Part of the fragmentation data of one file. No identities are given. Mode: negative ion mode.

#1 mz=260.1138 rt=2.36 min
260.1138;100%

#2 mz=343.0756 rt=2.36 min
61.9885;41%
102.0562;86%
181.0507;20%
184.0980;19%
214.1086;19%
258.0985;57%
343.0733;100%

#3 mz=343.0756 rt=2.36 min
61.9884;41%
102.0561;85%
184.0977;18%
202.0788;30%
214.1083;21%
258.0983;55%
343.0750;100%

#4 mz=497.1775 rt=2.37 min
102.0562;100%
258.0985;59%

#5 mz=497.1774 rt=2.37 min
497.1776;100%

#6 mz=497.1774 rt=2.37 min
102.0561;51%
202.0788;43%
258.0984;100%

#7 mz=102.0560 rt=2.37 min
57.9935;100%
102.0560;14%

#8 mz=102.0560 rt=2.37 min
57.9935;100%
102.0561;35%

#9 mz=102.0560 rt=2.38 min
57.9935;100%
102.0560;41%

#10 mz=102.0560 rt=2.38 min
57.9935;100%
102.0560;21%

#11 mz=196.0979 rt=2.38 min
196.0979;100%

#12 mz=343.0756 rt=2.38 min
61.9884;37%
102.0561;73%
258.0984;51%
343.0733;100%

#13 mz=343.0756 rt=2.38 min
61.9884;34%
102.0561;69%
258.0984;51%
343.0741;100%

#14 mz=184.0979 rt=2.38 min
102.0562;100%
184.0980;20%

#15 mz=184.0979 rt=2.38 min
102.0561;100%
184.0978;58%

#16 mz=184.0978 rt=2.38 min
102.0561;100%
184.0978;56%

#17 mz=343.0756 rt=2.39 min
61.9884;56%
102.0561;100%
184.0977;15%
202.0788;25%
214.1084;15%
258.0984;32%
343.0746;14%

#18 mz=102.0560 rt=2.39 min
102.0560;100%

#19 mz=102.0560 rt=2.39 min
57.9935;100%
102.0561;58%

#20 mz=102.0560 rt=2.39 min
57.9935;100%
102.0561;41%

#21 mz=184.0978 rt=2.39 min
102.0561;100%
184.0978;18%

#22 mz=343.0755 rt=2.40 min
214.1085;11%
215.1117;1%
258.0983;100%
259.1017;13%
260.1031;1%
326.0859;2%
343.0756;3%

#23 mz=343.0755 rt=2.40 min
61.9884;29%
102.0561;61%
184.0979;15%
202.0788;18%
214.1085;16%
258.0983;47%
343.0755;100%

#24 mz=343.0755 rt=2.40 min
61.9884;36%
102.0561;78%
184.0978;18%
202.0788;16%
214.1086;16%
258.0984;60%
343.0756;100%

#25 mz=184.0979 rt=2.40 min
102.0562;100%
184.0980;66%

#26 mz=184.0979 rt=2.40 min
102.0561;100%
184.0979;63%

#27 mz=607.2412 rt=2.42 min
109.0297;5%
202.0788;9%
280.1666;16%
306.1459;15%
416.1826;100%
417.1857;5%

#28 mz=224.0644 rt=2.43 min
223.0612;100%
224.0645;11%

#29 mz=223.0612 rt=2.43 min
223.0612;100%

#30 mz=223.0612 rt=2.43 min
181.0506;9%
223.0613;100%

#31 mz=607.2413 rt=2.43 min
109.0296;62%
202.0788;15%
263.1401;14%
280.1668;80%
306.1460;22%
416.1827;100%

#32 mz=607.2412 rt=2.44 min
202.0788;10%
280.1667;15%
306.1460;17%
416.1826;100%
417.1857;6%

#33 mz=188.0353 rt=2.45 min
144.0457;100%
188.0353;6%

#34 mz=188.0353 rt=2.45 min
144.0457;100%
188.0353;7%

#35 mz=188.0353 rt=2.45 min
144.0457;100%
188.0354;34%

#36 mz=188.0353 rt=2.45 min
144.0455;100%
188.0352;38%

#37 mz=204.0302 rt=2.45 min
204.0302;100%

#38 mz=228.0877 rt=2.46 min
228.0877;100%

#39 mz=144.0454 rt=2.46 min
144.0456;100%

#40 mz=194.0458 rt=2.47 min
190.0508;4%
194.0459;100%

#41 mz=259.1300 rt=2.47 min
259.1300;100%

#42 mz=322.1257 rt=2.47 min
322.1257;100%

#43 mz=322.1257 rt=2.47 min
61.9884;61%
158.0822;53%
202.0788;13%
259.1299;100%

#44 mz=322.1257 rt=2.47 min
61.9884;56%
158.0823;52%
202.0788;38%
259.1299;100%

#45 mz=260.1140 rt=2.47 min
260.1140;100%

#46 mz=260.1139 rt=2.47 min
84.0454;15%
99.0451;14%
129.0557;30%
130.0510;82%
148.0615;41%
158.0821;14%
159.0857;21%
202.0788;10%
260.1120;100%

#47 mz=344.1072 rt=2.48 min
120.0316;1%
139.0401;2%
145.9630;4%
158.0822;3%
175.0612;3%
181.0717;8%
188.0353;4%
194.0459;6%
202.0788;19%
203.0821;3%
258.0984;2%
259.1299;100%
260.1139;2%
260.1334;12%
285.0980;3%
322.1257;5%
327.1175;2%
344.1072;2%

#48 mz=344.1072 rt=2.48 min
61.9885;100%
158.0823;51%
259.1301;42%
344.1080;61%

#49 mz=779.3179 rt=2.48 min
130.0623;2%
202.0788;3%
506.2479;3%
566.2687;2%
626.2906;5%
656.3022;3%
686.3118;18%
698.3116;7%
716.3223;100%
717.3253;7%
779.3181;41%

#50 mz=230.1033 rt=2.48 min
230.1033;100%

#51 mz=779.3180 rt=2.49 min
95.0267;4%
99.0217;5%
112.0535;3%
113.0375;5%
130.0622;11%
168.0783;4%
169.0731;3%
185.1043;3%
202.0788;6%
506.2478;6%
566.2686;7%
626.2906;14%
638.2918;4%
656.3018;7%
686.3118;43%
698.3115;15%
716.3221;100%
717.3244;7%

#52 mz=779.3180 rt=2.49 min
202.0788;42%
686.3126;47%
716.3229;100%

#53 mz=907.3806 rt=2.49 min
716.3225;100%
717.3253;35%
718.3279;8%
719.3293;1%
752.2990;20%
753.3019;8%
754.2973;8%
755.2995;3%
779.3180;32%
780.3209;12%
781.3235;3%
907.3806;15%

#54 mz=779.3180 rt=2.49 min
130.0622;2%
168.0778;1%
185.1044;2%
202.0788;2%
299.1476;2%
506.2478;3%
566.2695;2%
626.2905;5%
638.2902;2%
656.3012;3%
686.3119;17%
687.3154;1%
698.3120;7%
716.3226;100%
717.3249;7%
779.3182;43%

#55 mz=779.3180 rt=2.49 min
130.0622;2%
168.0782;2%
185.1045;1%
202.0788;4%
299.1481;2%
506.2466;2%
566.2699;2%
626.2910;5%
638.2931;1%
656.3016;3%
686.3120;17%
698.3121;7%
716.3224;100%
717.3250;7%
779.3181;35%

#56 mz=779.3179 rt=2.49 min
113.0358;1%
130.0621;2%
168.0782;1%
185.1047;2%
202.0788;3%
299.1478;2%
506.2483;3%
566.2694;2%
626.2909;6%
638.2924;2%
656.3018;3%
686.3124;19%
687.3174;1%
698.3128;7%
716.3231;100%
717.3255;7%
779.3188;36%

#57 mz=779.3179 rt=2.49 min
716.3226;100%
779.3195;40%

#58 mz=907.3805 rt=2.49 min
130.0623;2%
185.1044;1%
202.0788;2%
506.2486;1%
566.2706;1%
626.2915;3%
656.3023;2%
686.3123;11%
698.3123;5%
716.3231;100%
717.3250;9%

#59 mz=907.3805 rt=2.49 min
130.0621;2%
188.9865;2%
202.0788;3%
506.2474;2%
566.2694;1%
626.2915;3%
656.3011;2%
686.3118;12%
698.3116;5%
716.3223;100%
717.3247;8%

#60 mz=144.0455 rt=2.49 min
102.0561;15%
144.0459;100%
